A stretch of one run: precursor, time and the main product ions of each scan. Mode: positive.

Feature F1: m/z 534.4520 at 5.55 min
[88.113]=67
[256.306]=10
[326.387]=4
[363.164]=11
[363.200]=7
[397.040]=4
[419.224]=3
[475.285]=5
[475.309]=16
[476.450]=19
[517.332]=5
[517.349]=28
[534.450]=100

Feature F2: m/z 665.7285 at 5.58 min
[312.363]=100
[326.379]=33
[354.374]=4
[665.729]=30

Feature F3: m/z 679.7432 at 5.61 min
[312.363]=12
[326.339]=3
[326.378]=37
[340.358]=66
[340.397]=5
[354.372]=100
[550.497]=5
[662.449]=3
[679.735]=61

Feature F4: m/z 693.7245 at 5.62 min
[184.073]=39
[185.076]=7
[282.281]=5
[312.366]=6
[354.372]=100
[382.401]=5
[414.268]=5
[415.276]=6
[578.529]=14
[693.726]=24

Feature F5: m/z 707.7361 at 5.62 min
[184.076]=13
[285.242]=10
[286.245]=9
[314.282]=4
[354.374]=100
[368.351]=10
[368.428]=13
[382.399]=7
[382.417]=4
[509.496]=7
[510.491]=35
[527.505]=8
[528.508]=28
[707.739]=53

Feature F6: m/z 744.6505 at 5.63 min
[149.026]=3
[298.347]=3
[311.258]=5
[326.380]=9
[354.374]=100
[391.287]=6
[603.531]=7
[744.659]=23

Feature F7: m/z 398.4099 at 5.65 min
[59.062]=14
[88.113]=3
[310.338]=3
[310.353]=3
[312.328]=10
[326.376]=3
[338.339]=3
[340.351]=7
[342.397]=3
[380.383]=8
[380.403]=3
[380.429]=5
[381.370]=16
[398.410]=100

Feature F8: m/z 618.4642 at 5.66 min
[88.113]=23
[562.399]=12
[618.464]=100

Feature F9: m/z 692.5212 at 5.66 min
[184.072]=21
[301.138]=8
[302.144]=5
[413.269]=13
[414.268]=20
[549.486]=30
[577.514]=13
[675.509]=3
[692.517]=100

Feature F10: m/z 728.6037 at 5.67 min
[184.073]=4
[264.270]=26
[282.274]=4
[313.271]=3
[338.370]=3
[338.386]=3
[339.287]=4
[530.527]=10
[548.539]=31
[566.552]=4
[599.506]=40
[710.587]=100
[711.514]=3
[728.597]=58

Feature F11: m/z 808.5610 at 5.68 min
[184.072]=14
[264.268]=6
[530.527]=3
[537.340]=3
[548.539]=11
[550.351]=2
[621.433]=3
[623.503]=2
[649.442]=3
[650.440]=6
[666.429]=2
[710.592]=44
[728.599]=14
[808.566]=100

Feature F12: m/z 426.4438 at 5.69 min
[59.064]=18
[111.082]=7
[123.112]=6
[282.317]=100
[298.310]=9
[310.349]=31
[352.355]=8
[368.365]=7
[368.399]=16
[370.366]=39
[408.404]=24
[408.447]=9
[409.378]=24
[409.406]=30

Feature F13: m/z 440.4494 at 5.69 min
[59.064]=4
[97.066]=3
[125.096]=9
[282.316]=3
[296.329]=100
[352.361]=4
[382.400]=12
[422.401]=16
[423.367]=5
[423.415]=9
[440.451]=56

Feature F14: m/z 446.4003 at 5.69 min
[185.122]=1
[280.302]=1
[282.315]=10
[296.328]=2
[324.326]=10
[411.307]=1
[428.386]=27
[429.338]=3
[429.387]=1
[446.400]=100

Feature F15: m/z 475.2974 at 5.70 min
[251.046]=41
[307.109]=40
[363.170]=97
[419.231]=61
[475.294]=100

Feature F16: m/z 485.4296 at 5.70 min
[59.063]=14
[69.071]=1
[132.133]=2
[132.147]=2
[301.151]=1
[450.423]=3
[450.456]=7
[485.435]=100

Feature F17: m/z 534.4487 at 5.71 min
[88.113]=32
[251.046]=4
[298.349]=8
[363.179]=25
[419.216]=4
[419.246]=5
[439.129]=8
[475.285]=9
[499.223]=4
[516.375]=4
[517.334]=18
[517.365]=16
[517.442]=2
[534.448]=100

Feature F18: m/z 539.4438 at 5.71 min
[59.063]=26
[71.065]=4
[88.114]=11
[261.101]=5
[299.349]=15
[426.403]=7
[438.311]=9
[452.435]=16
[479.217]=7
[479.308]=9
[495.307]=12
[521.555]=12
[522.511]=12
[539.437]=100

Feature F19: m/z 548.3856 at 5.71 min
[251.044]=5
[270.316]=6
[282.316]=9
[307.111]=13
[324.330]=4
[363.171]=38
[419.234]=31
[472.419]=29
[475.294]=100
[490.424]=15
[531.403]=13

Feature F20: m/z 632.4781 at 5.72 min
[102.129]=8
[354.408]=100
[632.484]=38

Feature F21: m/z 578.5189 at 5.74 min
[298.346]=25
[299.350]=35
[300.354]=23
[301.139]=1
[578.521]=100

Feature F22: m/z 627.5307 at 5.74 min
[59.064]=1
[298.346]=2
[299.352]=2
[339.283]=1
[403.344]=3
[420.372]=1
[420.391]=3
[497.415]=24
[609.469]=18
[609.522]=1
[627.538]=100

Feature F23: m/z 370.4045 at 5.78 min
[282.313]=1
[294.317]=1
[310.310]=1
[312.331]=1
[352.359]=34
[352.392]=37
[370.401]=100

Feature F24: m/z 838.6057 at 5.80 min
[651.535]=8
[652.538]=13
[653.543]=100
[780.555]=29

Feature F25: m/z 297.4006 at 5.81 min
[121.030]=4
[122.033]=5
[149.023]=97
[150.027]=100
[205.088]=8
[206.090]=29
[280.166]=29

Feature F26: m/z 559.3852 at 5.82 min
[261.067]=3
[335.140]=10
[391.199]=38
[447.266]=36
[503.329]=100
[559.390]=32

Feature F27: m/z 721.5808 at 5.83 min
[184.074]=20
[298.345]=12
[536.517]=1
[578.501]=1
[606.526]=1
[606.561]=2
[606.579]=1
[721.581]=100

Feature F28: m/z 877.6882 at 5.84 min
[184.072]=14
[298.344]=4
[605.550]=3
[703.574]=88
[762.622]=18
[842.578]=3
[860.573]=8
[860.609]=3
[877.686]=100

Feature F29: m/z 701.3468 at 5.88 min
[184.074]=39
[298.347]=5
[299.359]=3
[575.503]=100
[603.533]=4

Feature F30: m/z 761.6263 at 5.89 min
[184.073]=33
[703.573]=100

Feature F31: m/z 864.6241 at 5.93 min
[184.072]=9
[604.538]=10
[678.548]=3
[679.559]=30
[806.567]=100

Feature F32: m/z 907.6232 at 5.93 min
[342.311]=4
[627.528]=7
[628.537]=37
[629.543]=45
[630.538]=100
[890.570]=32
[907.635]=13

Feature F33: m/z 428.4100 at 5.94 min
[71.050]=8
[113.096]=7
[282.315]=13
[327.079]=1
[340.362]=7
[368.348]=3
[368.369]=1
[369.362]=2
[372.401]=1
[393.373]=2
[393.408]=4
[410.399]=18
[411.400]=21
[428.408]=100

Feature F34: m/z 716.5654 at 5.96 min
[184.073]=11
[236.237]=4
[264.269]=12
[506.495]=4
[518.491]=25
[520.508]=2
[536.503]=29
[554.511]=3
[575.496]=12
[601.513]=4
[698.554]=76
[716.558]=100

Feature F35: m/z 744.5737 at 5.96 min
[184.073]=95
[601.518]=100
[603.531]=7
[685.420]=11
[727.522]=9

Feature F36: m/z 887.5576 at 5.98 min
[341.302]=7
[627.533]=83
[702.552]=17
[740.455]=3
[789.643]=12
[807.652]=3
[827.501]=4
[887.557]=100

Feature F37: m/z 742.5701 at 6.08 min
[250.250]=3
[262.253]=17
[532.514]=7
[544.509]=27
[562.519]=33
[580.533]=4
[601.509]=17
[724.574]=100
[742.578]=87

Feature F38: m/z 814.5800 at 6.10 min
[627.538]=4
[628.537]=6
[629.549]=100
[673.519]=35

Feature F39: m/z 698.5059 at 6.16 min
[119.085]=4
[309.244]=1
[311.258]=20
[362.254]=1
[388.263]=16
[390.273]=1
[434.278]=3
[462.314]=1
[557.484]=12
[557.520]=1
[680.523]=2
[681.467]=19
[698.504]=100

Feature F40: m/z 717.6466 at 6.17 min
[86.098]=4
[125.000]=9
[184.073]=100
[699.578]=17
[715.300]=8

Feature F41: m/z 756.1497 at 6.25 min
[184.074]=29
[264.266]=23
[282.279]=7
[558.558]=15
[576.568]=40
[576.611]=14
[594.577]=9
[594.607]=6
[615.555]=13
[627.526]=32
[696.466]=8
[738.624]=100

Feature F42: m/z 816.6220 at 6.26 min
[184.073]=12
[631.558]=7
[758.570]=100
[816.619]=24

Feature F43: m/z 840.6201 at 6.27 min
[184.073]=11
[655.563]=17
[699.535]=86
[782.569]=100

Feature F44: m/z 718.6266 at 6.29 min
[125.000]=3
[184.073]=100
[185.076]=23
[577.510]=15
[700.579]=6

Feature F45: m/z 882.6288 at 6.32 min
[605.550]=100
[865.576]=15

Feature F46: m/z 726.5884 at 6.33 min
[262.253]=29
[280.264]=3
[528.510]=13
[546.521]=45
[564.535]=6
[708.574]=100
[726.586]=54

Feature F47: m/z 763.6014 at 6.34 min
[184.073]=10
[185.076]=2
[186.079]=1
[577.516]=2
[578.521]=18
[579.535]=4
[601.560]=1
[622.483]=1
[622.538]=1
[623.502]=2
[763.597]=100

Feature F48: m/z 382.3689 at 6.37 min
[282.314]=29
[312.318]=2
[312.334]=2
[322.341]=3
[340.358]=10
[382.366]=100

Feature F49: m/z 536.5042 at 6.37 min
[250.253]=8
[256.256]=4
[262.252]=62
[280.261]=9
[500.477]=13
[518.491]=100
[536.499]=21

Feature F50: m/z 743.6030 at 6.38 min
[184.072]=29
[314.275]=2
[315.282]=2
[600.506]=10
[601.511]=7
[602.509]=37
[628.533]=2
[708.568]=2
[726.591]=2
[743.600]=100

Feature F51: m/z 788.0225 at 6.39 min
[184.073]=39
[185.076]=11
[186.077]=11
[603.532]=100
[784.593]=4

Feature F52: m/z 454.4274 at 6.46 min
[282.312]=9
[326.336]=14
[359.367]=11
[368.376]=9
[387.347]=10
[398.355]=8
[398.382]=9
[405.370]=9
[413.270]=37
[436.448]=7
[437.375]=9
[437.398]=8
[437.443]=20
[454.424]=100

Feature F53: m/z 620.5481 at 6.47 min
[340.394]=53
[341.399]=100
[342.401]=69
[620.554]=18

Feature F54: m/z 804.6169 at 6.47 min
[184.073]=16
[605.549]=93
[621.482]=6
[689.635]=3
[745.472]=4
[746.570]=100

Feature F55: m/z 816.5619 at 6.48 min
[184.074]=5
[631.564]=68
[675.533]=64
[758.567]=12
[816.565]=100

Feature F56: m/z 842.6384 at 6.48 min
[184.074]=12
[657.573]=8
[784.584]=100
[842.631]=25

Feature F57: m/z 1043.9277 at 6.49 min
[184.070]=5
[340.393]=42
[341.397]=30
[563.488]=3
[563.508]=9
[703.588]=4
[704.546]=11
[704.563]=3
[731.624]=3
[732.623]=4
[746.575]=32
[753.576]=4
[784.559]=2
[1043.921]=100

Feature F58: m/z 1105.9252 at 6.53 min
[184.075]=4
[625.517]=17
[766.568]=100
[1105.926]=32

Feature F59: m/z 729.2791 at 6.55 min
[184.070]=24
[184.083]=11
[264.273]=54
[265.272]=66
[266.274]=22
[547.507]=17
[548.516]=36
[548.549]=14
[549.535]=100
[550.540]=54
[551.541]=23
[566.548]=32
[567.538]=74
[567.561]=14

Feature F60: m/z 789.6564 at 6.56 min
[184.074]=19
[603.528]=5
[604.538]=100
[605.548]=27
[730.489]=4
[731.606]=92

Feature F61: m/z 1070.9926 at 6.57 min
[184.073]=10
[731.603]=100
[1070.994]=13

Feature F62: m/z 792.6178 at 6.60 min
[184.074]=24
[605.550]=5
[606.554]=7
[607.557]=33
[651.533]=15
[734.569]=100

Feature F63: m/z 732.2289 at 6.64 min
[184.074]=100
[185.077]=11
[590.523]=3
[591.525]=10

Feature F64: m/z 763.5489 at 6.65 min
[184.073]=100
[185.076]=47
[186.078]=35
[187.079]=5
[761.156]=6

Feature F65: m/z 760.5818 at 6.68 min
[86.097]=1
[125.000]=3
[184.072]=24
[184.854]=2
[184.966]=1
[185.064]=3
[185.167]=1
[478.327]=1
[496.339]=3
[504.343]=1
[522.354]=1
[577.517]=1
[758.158]=9
[760.580]=100

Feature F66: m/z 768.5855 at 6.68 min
[184.074]=12
[579.534]=4
[627.535]=65
[760.582]=4
[768.578]=100

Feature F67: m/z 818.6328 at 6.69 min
[184.073]=14
[677.548]=4
[760.584]=100
[818.627]=28

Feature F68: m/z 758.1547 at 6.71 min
[184.073]=100
[185.076]=6
[755.602]=5

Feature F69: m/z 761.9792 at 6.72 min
[86.099]=4
[125.001]=10
[184.074]=100
[185.076]=39
[759.156]=8

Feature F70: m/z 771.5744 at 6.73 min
[184.073]=12
[262.252]=10
[263.256]=6
[561.541]=4
[572.538]=5
[573.544]=25
[575.560]=3
[590.553]=6
[591.553]=32
[630.540]=3
[723.491]=5
[753.606]=100
[760.583]=35

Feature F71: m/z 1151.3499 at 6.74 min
[184.072]=8
[478.346]=3
[599.483]=3
[599.511]=5
[723.506]=5
[760.582]=75
[761.588]=4
[782.570]=100
[1151.360]=74

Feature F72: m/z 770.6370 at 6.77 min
[184.073]=22
[262.253]=17
[560.539]=5
[572.538]=33
[574.553]=3
[590.550]=38
[608.562]=4
[627.534]=6
[628.534]=9
[629.540]=72
[752.603]=100

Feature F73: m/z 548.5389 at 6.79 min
[252.272]=6
[264.268]=56
[282.279]=9
[306.142]=2
[492.403]=2
[518.535]=2
[530.537]=11
[531.376]=2
[548.537]=100

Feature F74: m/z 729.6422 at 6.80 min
[264.268]=21
[265.272]=17
[531.532]=14
[548.538]=9
[549.542]=43
[567.552]=7
[711.595]=100

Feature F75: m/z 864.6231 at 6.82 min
[184.075]=6
[262.050]=3
[264.269]=6
[574.597]=2
[586.592]=6
[604.605]=15
[622.620]=3
[679.576]=3
[766.652]=63
[782.571]=11
[784.666]=15
[846.624]=3
[864.615]=100

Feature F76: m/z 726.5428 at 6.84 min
[265.252]=3
[290.283]=4
[308.294]=3
[337.273]=34
[339.289]=100
[388.261]=72
[390.276]=19
[462.297]=14
[585.523]=61
[708.529]=8
[726.540]=97

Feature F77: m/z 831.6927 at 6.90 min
[184.073]=14
[467.357]=3
[603.535]=22
[645.577]=1
[646.581]=4
[651.635]=1
[669.652]=1
[744.555]=17
[773.574]=1
[796.656]=1
[813.674]=2
[831.690]=100

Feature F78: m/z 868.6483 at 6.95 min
[184.073]=10
[683.594]=38
[810.598]=100

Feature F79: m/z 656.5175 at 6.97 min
[147.118]=5
[215.183]=4
[252.984]=4
[281.014]=9
[309.053]=12
[311.257]=80
[385.275]=21
[591.379]=16
[621.443]=8
[621.475]=8
[621.535]=10
[639.497]=17
[639.538]=9
[656.519]=100

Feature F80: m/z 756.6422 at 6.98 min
[184.073]=13
[262.254]=10
[263.257]=11
[264.259]=5
[558.551]=10
[573.465]=3
[575.565]=10
[576.568]=37
[594.568]=10
[594.604]=4
[615.543]=15
[697.486]=8
[737.601]=4
[738.610]=100

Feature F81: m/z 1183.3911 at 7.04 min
[289.149]=12
[937.108]=13
[993.654]=12
[1050.180]=12
[1087.671]=15
[1120.355]=34
[1120.690]=56
[1123.730]=13
[1139.708]=9
[1173.261]=15
[1173.754]=9
[1177.709]=11
[1178.039]=12
[1183.378]=100

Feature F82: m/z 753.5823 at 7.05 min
[266.285]=3
[363.290]=8
[364.263]=46
[365.265]=29
[389.306]=76
[390.309]=100
[391.280]=6
[497.309]=9
[512.312]=4
[513.319]=7
[611.538]=4
[612.543]=58
[735.548]=6

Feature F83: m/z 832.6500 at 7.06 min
[184.073]=13
[773.513]=3
[774.600]=100

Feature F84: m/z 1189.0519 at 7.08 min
[289.153]=6
[937.100]=6
[993.658]=5
[1050.182]=7
[1087.331]=5
[1087.678]=6
[1120.357]=23
[1120.693]=30
[1177.713]=7
[1178.042]=8
[1183.383]=71
[1183.721]=100
[1184.050]=8
[1189.060]=11

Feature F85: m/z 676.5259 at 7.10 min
[229.216]=1
[266.277]=1
[279.271]=1
[285.243]=26
[294.320]=1
[313.272]=27
[364.260]=12
[392.294]=16
[436.287]=2
[535.509]=15
[575.520]=1
[658.509]=2
[658.539]=1
[676.524]=100

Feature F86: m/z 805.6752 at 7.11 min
[184.073]=12
[620.568]=6
[746.603]=7
[747.606]=100

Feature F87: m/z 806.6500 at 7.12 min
[184.074]=15
[262.253]=12
[264.268]=9
[608.576]=13
[626.585]=43
[644.597]=4
[665.549]=43
[747.609]=4
[748.609]=25
[788.635]=100
[806.646]=57

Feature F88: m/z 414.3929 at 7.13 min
[58.069]=6
[338.377]=100
[396.449]=37
[414.395]=55

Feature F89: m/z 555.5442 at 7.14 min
[264.270]=13
[265.272]=32
[266.277]=22
[267.280]=7
[519.523]=8
[535.528]=7
[536.538]=4
[537.535]=100
[555.548]=22

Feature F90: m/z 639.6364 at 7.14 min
[88.113]=31
[264.268]=7
[282.276]=3
[283.260]=2
[510.268]=2
[510.303]=3
[534.527]=16
[552.533]=2
[566.338]=3
[603.534]=3
[604.548]=2
[621.626]=4
[622.413]=5
[639.638]=100

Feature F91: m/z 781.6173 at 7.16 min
[389.301]=1
[390.272]=1
[390.306]=4
[391.312]=4
[392.293]=2
[392.322]=1
[598.550]=11
[600.563]=1
[601.568]=1
[640.566]=3
[722.541]=22
[763.598]=1
[781.614]=100

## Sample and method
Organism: Mus musculus
Study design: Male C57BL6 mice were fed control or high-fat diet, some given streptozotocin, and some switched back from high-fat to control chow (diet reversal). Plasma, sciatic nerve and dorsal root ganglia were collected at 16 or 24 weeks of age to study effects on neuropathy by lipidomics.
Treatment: high-fat diet plus streptozotocin, diet reversed to control
Strain: C57BL/6
Material: dorsal root ganglia
Time: 24 weeks of age
Data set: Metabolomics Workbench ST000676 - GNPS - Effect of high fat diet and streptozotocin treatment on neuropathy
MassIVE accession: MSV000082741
